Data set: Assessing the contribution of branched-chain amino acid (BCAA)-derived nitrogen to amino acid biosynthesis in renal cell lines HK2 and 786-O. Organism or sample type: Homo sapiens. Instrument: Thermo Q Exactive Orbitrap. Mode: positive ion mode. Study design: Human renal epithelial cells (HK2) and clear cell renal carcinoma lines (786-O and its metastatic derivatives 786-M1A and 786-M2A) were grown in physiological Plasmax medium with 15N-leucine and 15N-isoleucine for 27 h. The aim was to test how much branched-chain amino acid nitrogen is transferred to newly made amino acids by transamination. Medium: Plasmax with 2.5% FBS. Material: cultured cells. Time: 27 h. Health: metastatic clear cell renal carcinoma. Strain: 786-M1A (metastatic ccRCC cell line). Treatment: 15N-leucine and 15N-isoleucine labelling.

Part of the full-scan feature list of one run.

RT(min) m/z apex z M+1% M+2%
12.26 460.823 6.1e5 - - -
12.26 447.066 4.3e5 - - -
12.26 122.071 2.7e5 - - -
12.26 430.860 2.7e5 - - -
12.26 373.910 2.6e5 - - -
12.26 183.974 2.4e5 - - -
12.26 275.933 2.1e5 - - -
12.26 528.837 1.1e5 - - -
12.26 139.097 1.1e5 - - -
12.26 353.919 1.0e5 - - -
12.26 536.817 9.7e4 - - -
12.26 138.066 8.8e4 - - -
12.26 414.883 8.7e4 - - -
12.26 293.944 8.2e4 - - -
12.29 140.010 4.4e5 - - -
12.29 240.924 4.4e5 - - -
12.29 188.957 2.3e5 - - -
12.29 203.006 2.3e5 - - -
12.29 190.957 2.1e5 - - -
12.29 262.143 1.5e5 - - -
12.29 578.773 1.1e5 - - -
12.31 289.255 2.4e5 - - -
12.31 144.977 1.7e5 - - -
12.31 144.047 1.4e5 - - -
12.31 324.058 1.3e5 - - -
12.31 80.049 1.0e5 - - -
12.31 153.090 8.8e4 - - -
12.33 482.804 2.0e5 - - -
12.33 452.842 1.6e5 - - -
12.33 436.877 1.3e5 - - -
12.35 218.983 9.3e5 - - -
12.35 105.953 3.6e5 - - -
12.35 145.979 2.0e5 - - -
12.35 177.112 8.6e4 - - -
12.35 146.974 8.1e4 - - -
12.37 158.081 2.0e5 - - -
12.37 187.998 1.5e5 - - -
12.37 212.061 1.2e5 - - -
12.37 155.106 1.1e5 - - -
12.37 217.987 1.1e5 - - -
12.37 450.017 9.1e4 - - -
12.39 103.955 7.5e5 - - -
12.39 429.031 5.4e5 - - -
12.39 236.994 1.8e5 - - -
12.39 558.799 1.0e5 - - -
12.39 349.066 8.8e4 - - -
12.42 176.961 4.8e5 - - -
12.44 391.283 4.6e5 - - -
12.44 177.957 1.5e5 - - -
12.44 244.117 1.3e5 - - -
12.44 256.927 1.3e5 - - -
12.44 228.122 1.1e5 - - -
12.44 174.112 9.5e4 - - -
12.44 144.974 8.0e4 - - -
12.46 212.084 2.6e5 - - -
12.46 423.031 2.2e5 - - -
12.46 611.024 1.5e5 - - -
12.46 567.060 1.4e5 - - -
12.46 226.106 8.1e4 - - -
12.48 589.042 4.6e5 1 32 -
12.48 406.004 2.8e5 - - -
12.48 280.164 1.7e5 - - -
12.48 648.795 1.2e5 - - -
12.48 180.101 1.0e5 - - -
12.48 273.036 9.5e4 - - -
12.48 639.122 9.0e4 - - -
12.48 665.037 8.8e4 - - -
12.50 177.050 4.3e5 - - -
12.50 134.044 4.2e5 - - -
12.50 121.966 2.1e5 - - -
12.50 178.047 1.4e5 - - -
12.50 135.041 1.1e5 - - -
12.52 144.986 1.8e5 - - -
12.52 193.133 1.3e5 - - -
12.52 198.112 1.3e5 - - -
12.52 199.032 1.0e5 - - -
12.52 712.790 8.9e4 - - -
12.54 260.196 3.1e5 - - -
12.54 123.964 1.0e5 - - -
12.56 150.037 8.1e4 - - -
12.56 235.168 8.0e4 - - -
12.58 258.662 3.4e5 2 29 -
12.58 127.123 2.6e5 - - -
12.58 291.129 2.2e5 - - -
12.60 549.841 1.2e5 - - -
12.60 147.977 9.7e4 - - -
12.60 261.159 8.6e4 - - -
12.60 166.143 8.0e4 - - -
12.63 176.037 9.7e4 - - -
12.65 538.081 1.6e5 - - -
12.67 458.859 1.6e5 - - -
12.67 616.815 8.9e4 - - -
12.69 619.569 3.7e5 - - -
12.69 705.793 3.1e5 - - -
12.69 707.935 2.3e5 - - -
12.69 478.833 1.3e5 - - -
12.69 616.690 1.2e5 - - -
12.69 720.788 1.1e5 - - -
12.69 205.085 8.7e4 - - -
12.71 134.117 1.6e5 - - -
12.71 427.094 1.5e5 - - -
12.73 619.444 5.3e5 - - -
12.73 360.882 2.4e5 - - -
12.73 549.397 1.4e5 - - -
12.73 721.072 9.9e4 - - -
12.73 712.005 9.6e4 - - -
12.73 572.800 8.7e4 - - -
12.75 706.080 9.2e5 - - -
12.75 707.506 8.8e5 - - -
12.75 617.695 6.3e5 - - -
12.75 707.649 6.0e5 - - -
12.75 720.932 1.5e5 - - -
12.75 261.036 1.2e5 - - -
12.75 631.190 8.9e4 - - -
12.75 144.977 8.7e4 - - -
12.75 721.215 8.6e4 - - -
12.77 706.508 6.8e5 - - -
12.77 262.906 6.7e5 - - -
12.77 550.062 2.2e5 3 86 -
12.77 500.815 1.2e5 - - -
12.77 188.091 1.1e5 - - -
12.77 600.799 9.8e4 - - -
12.77 549.286 9.1e4 3 120 -
12.77 630.941 8.4e4 - - -
12.80 549.951 1.9e5 3 90 -
12.80 484.275 1.6e5 1 40 -
12.80 549.730 1.1e5 - - -
12.82 243.140 5.1e5 2 16 -
12.82 243.143 3.9e5 2 21 -
12.82 550.173 2.1e5 - - -
12.84 705.936 6.8e5 - - -
12.84 619.693 2.2e5 - - -
12.84 708.219 1.6e5 - - -
12.84 708.077 1.5e5 - - -
12.84 619.819 1.4e5 - - -
12.84 665.334 9.2e4 - - -
12.84 611.811 8.7e4 - - -
12.86 706.649 8.7e5 - - -
12.86 172.096 2.9e5 - - -
12.86 712.362 2.1e5 - - -
12.86 139.123 1.0e5 - - -
12.86 611.438 8.9e4 - - -
12.88 706.223 9.2e5 - - -
12.88 744.079 1.6e5 1 32 -
12.88 620.692 1.4e5 - - -
12.88 215.125 9.9e4 - - -
12.88 143.106 9.8e4 - - -
12.88 512.414 9.2e4 - - -
12.90 706.366 8.8e5 - - -
12.90 480.841 1.2e5 - - -
12.90 611.563 9.5e4 - - -
12.92 263.086 1.3e5 - - -
12.94 712.502 2.6e5 - - -
12.94 712.433 1.1e5 - - -
12.98 382.864 2.3e5 - - -
12.98 206.151 1.1e5 - - -
12.98 474.824 1.1e5 - - -
13.01 264.158 1.3e5 - - -
13.01 238.037 1.1e5 - - -
13.01 432.067 8.5e4 - - -
13.03 276.195 8.7e5 - - -
13.07 713.001 2.9e5 - - -
13.07 175.143 1.5e5 - - -
13.07 712.290 1.3e5 - - -
13.09 746.095 4.2e5 1 41 -
13.09 713.073 2.5e5 - - -
13.09 712.575 1.5e5 - - -
13.11 712.859 3.0e5 - - -
13.11 712.644 2.2e5 - - -
13.13 622.439 4.0e5 - - -
13.13 316.283 3.2e5 - - -
13.13 256.165 2.1e5 - - -
13.13 711.644 1.8e5 - - -
13.13 444.030 1.3e5 - - -
13.13 160.075 1.2e5 - - -
13.13 162.075 1.2e5 - - -
13.13 183.101 1.1e5 - - -
13.13 154.086 1.1e5 - - -
13.13 188.175 8.3e4 - - -
13.15 622.689 2.1e5 - - -
13.15 156.101 1.2e5 - - -
13.15 246.133 8.8e4 - - -
13.15 530.983 8.8e4 - - -
13.15 262.896 8.5e4 - - -
13.17 710.217 1.1e6 - - -
13.17 711.072 1.0e6 1 29 -
13.17 212.010 1.1e5 - - -
13.17 270.180 9.4e4 - - -
13.19 709.932 1.0e6 - - -
13.19 710.074 1.0e6 - - -
13.19 710.929 9.6e5 1 28 -
13.19 710.502 9.2e5 - - -
13.19 710.359 7.8e5 - - -
13.19 621.191 5.3e5 - - -
13.19 307.082 4.1e5 2 58 -
13.19 613.157 3.8e5 1 58 24
13.19 212.062 2.2e5 - - -
13.19 550.173 1.1e5 3 67 -
13.21 710.644 1.0e6 - - -
13.21 711.215 8.0e5 - - -
13.21 621.815 5.5e5 - - -
13.21 212.103 3.8e5 - - -
13.21 348.069 3.6e5 - - -
13.21 712.148 2.7e5 - - -
13.21 263.086 2.1e5 - - -
13.21 164.128 1.9e5 - - -
13.21 202.107 1.0e5 - - -
13.21 151.111 9.6e4 - - -
13.24 621.939 5.4e5 - - -
13.24 212.084 4.1e5 - - -
13.24 529.984 2.7e5 - - -
13.24 342.201 2.1e5 - - -
13.24 711.860 2.0e5 - - -
13.24 283.164 1.2e5 - - -
13.24 270.147 1.2e5 - - -
13.26 621.566 6.4e5 2 102 -
13.26 621.690 5.8e5 2 112 -
13.26 570.997 3.1e5 - - -
13.26 664.606 2.5e5 - - -
13.26 665.535 1.7e5 - - -
13.26 249.071 1.6e5 - - -
13.26 212.108 1.6e5 - - -
13.26 159.065 1.3e5 - - -
13.26 212.078 1.1e5 - - -
13.26 212.179 9.9e4 - - -
13.26 572.995 8.8e4 - - -
13.26 226.179 8.1e4 - - -
13.28 349.065 1.1e5 - - -
13.28 212.115 9.2e4 - - -
13.28 132.065 8.4e4 - - -
13.30 510.004 2.2e5 - - -
13.30 227.102 1.7e5 - - -
13.32 711.358 5.7e5 - - -
13.32 621.066 2.5e5 - - -
13.32 529.969 2.2e5 1 48 31
13.32 713.287 1.4e5 - - -
13.32 254.993 1.2e5 - - -
13.32 206.102 9.1e4 - - -
13.32 713.501 8.2e4 - - -
13.32 261.241 8.0e4 - - -
13.34 621.441 6.1e5 - - -
13.34 212.105 4.2e5 - - -
13.34 709.645 3.6e5 - - -
13.34 713.145 2.9e5 - - -
13.34 215.093 2.1e5 - - -
13.34 262.049 1.5e5 - - -
13.34 164.091 9.7e4 - - -
13.34 168.068 9.1e4 - - -
13.36 709.788 9.1e5 - - -
13.36 212.086 3.7e5 - - -
13.36 711.501 3.4e5 - - -
13.36 622.564 2.4e5 - - -
13.36 712.289 1.9e5 - - -
13.36 139.050 1.6e5 - - -
13.36 188.115 1.2e5 - - -
13.36 147.080 8.3e4 - - -
13.38 98.984 8.5e5 - - -
13.38 621.316 5.7e5 - - -
13.38 622.314 5.7e5 - - -
13.38 212.128 2.2e5 - - -
13.38 315.157 1.4e5 - - -
13.38 571.995 1.4e5 - - -
13.38 212.011 1.1e5 - - -
13.38 404.024 9.8e4 - - -
13.38 166.049 9.5e4 - - -
13.45 212.124 1.5e5 - - -
13.45 159.076 9.0e4 - - -
13.45 166.064 8.8e4 - - -
13.47 247.093 4.0e5 - - -
13.47 712.218 2.5e5 1 74 -
13.47 248.090 1.2e5 - - -
13.49 525.028 1.6e5 - - -
13.49 664.472 1.4e5 - - -
13.49 103.086 8.7e4 - - -
13.51 712.004 2.2e5 - - -
13.51 284.196 1.1e5 - - -
13.51 176.091 9.2e4 - - -
13.51 136.105 8.2e4 - - -
13.53 622.815 1.7e5 - - -
13.53 146.081 1.1e5 - - -
13.53 125.037 9.7e4 - - -
13.53 115.075 9.5e4 - - -
13.53 275.102 8.6e4 - - -
13.55 713.073 2.0e5 - - -
13.55 237.169 8.5e4 - - -
13.57 215.015 2.0e5 - - -
13.57 665.469 1.8e5 - - -
13.57 129.102 8.9e4 - - -
13.57 92.070 8.9e4 - - -
13.57 143.081 8.2e4 - - -
13.59 88.075 8.0e5 - - -
13.59 233.654 1.6e5 - - -
13.59 606.082 1.1e5 - - -
13.59 129.127 1.1e5 - - -
13.59 205.154 8.3e4 - - -
13.61 137.058 7.1e5 - - -
13.61 713.144 1.3e5 - - -
13.61 218.109 1.0e5 - - -
13.61 143.039 9.8e4 - - -
13.61 332.278 9.7e4 - - -
13.63 712.076 2.9e5 - - -
13.63 110.071 1.4e5 - - -
13.63 111.055 9.3e4 - - -
13.66 712.145 1.4e5 - - -
13.66 512.414 8.4e4 - - -
13.68 364.201 9.9e4 - - -
13.68 129.077 8.8e4 - - -
13.68 252.003 8.0e4 - - -
13.70 137.983 1.4e5 - - -
13.70 444.030 1.2e5 - - -
13.70 348.989 1.1e5 - - -
13.70 319.897 8.2e4 - - -
13.72 138.068 5.2e5 - - -
13.72 716.470 3.6e5 - - -
13.72 133.086 8.6e4 - - -
13.72 261.159 8.3e4 - - -
13.74 711.933 2.2e5 - - -
13.74 711.789 2.1e5 - - -
13.74 306.092 1.8e5 - - -
13.74 160.096 1.0e5 - - -
13.74 252.158 1.0e5 - - -
13.74 88.050 9.8e4 - - -
13.74 310.206 8.0e4 - - -
13.76 149.023 8.0e5 - - -
13.76 194.117 5.1e5 - - -
13.76 661.050 2.7e5 - - -
13.76 212.081 1.3e5 - - -
13.76 430.070 1.1e5 - - -
13.76 173.080 1.1e5 - - -
13.76 127.111 1.0e5 - - -
13.78 156.076 4.8e5 - - -
13.78 93.056 2.0e5 - - -
13.78 207.158 1.8e5 - - -
13.78 354.283 1.1e5 - - -
13.80 251.175 2.2e5 - - -
13.80 89.071 1.9e5 - - -
13.80 717.801 1.9e5 - - -
13.80 189.123 1.2e5 - - -
13.80 215.023 1.2e5 - - -
13.80 344.226 1.2e5 - - -
13.82 716.302 7.5e5 - - -
13.82 660.896 4.4e5 - - -
13.82 105.074 4.0e5 - - -
13.82 716.554 3.5e5 - - -
13.82 712.218 3.2e5 - - -
13.82 277.198 2.1e5 - - -
13.82 155.046 1.2e5 - - -
13.82 158.165 1.2e5 - - -
13.84 137.089 6.9e5 1 13 -
13.84 137.058 6.7e5 - - -
13.84 661.125 3.5e5 - - -
13.84 660.741 2.4e5 - - -
13.84 217.949 1.7e5 - - -
13.86 185.128 8.7e5 - - -
13.86 89.059 2.4e5 - - -
13.86 250.037 2.4e5 - - -
13.86 617.819 2.3e5 - - -
13.86 164.136 2.1e5 - - -
13.86 215.163 1.7e5 - - -
13.86 275.257 1.7e5 - - -
13.89 86.060 6.5e5 - - -
13.89 93.056 5.1e5 - - -
13.89 177.054 3.7e5 - - -
13.89 715.055 2.9e5 - - -
13.89 110.060 2.7e5 - - -
13.89 297.915 1.6e5 - - -
13.91 716.053 1.1e6 - - -
13.91 101.071 1.0e6 - - -
13.91 716.136 9.6e5 - - -
13.91 715.886 7.6e5 - - -
13.91 284.888 1.9e5 - - -
13.91 98.981 8.9e4 - - -
13.93 137.028 9.0e5 - - -
13.93 94.065 6.4e5 - - -
13.93 298.186 6.3e5 - - -
13.93 502.000 6.0e5 - - -
13.93 179.128 4.6e5 - - -
13.93 151.096 3.6e5 - - -
13.93 712.929 3.2e5 - - -
13.93 714.889 2.9e5 - - -
13.93 106.028 2.2e5 - - -
13.93 223.096 2.0e5 - - -
13.93 444.030 1.6e5 - - -
13.95 137.080 1.0e6 - - -
13.95 137.051 7.6e5 1 14 25
13.95 138.090 2.2e5 - - -
13.95 335.156 1.7e5 - - -
13.95 712.717 1.6e5 - - -
13.95 133.076 1.5e5 - - -
13.97 137.061 8.0e5 - - -
13.97 715.804 6.6e5 - - -
13.97 137.082 6.5e5 - - -
13.97 357.248 6.2e5 - - -
13.97 714.639 4.0e5 - - -
13.97 484.974 3.7e5 1 20 -
13.97 619.193 3.1e5 - - -
13.97 614.047 2.6e5 - - -
13.97 506.957 1.8e5 - - -
13.97 129.127 1.7e5 - - -
13.97 306.180 1.4e5 - - -
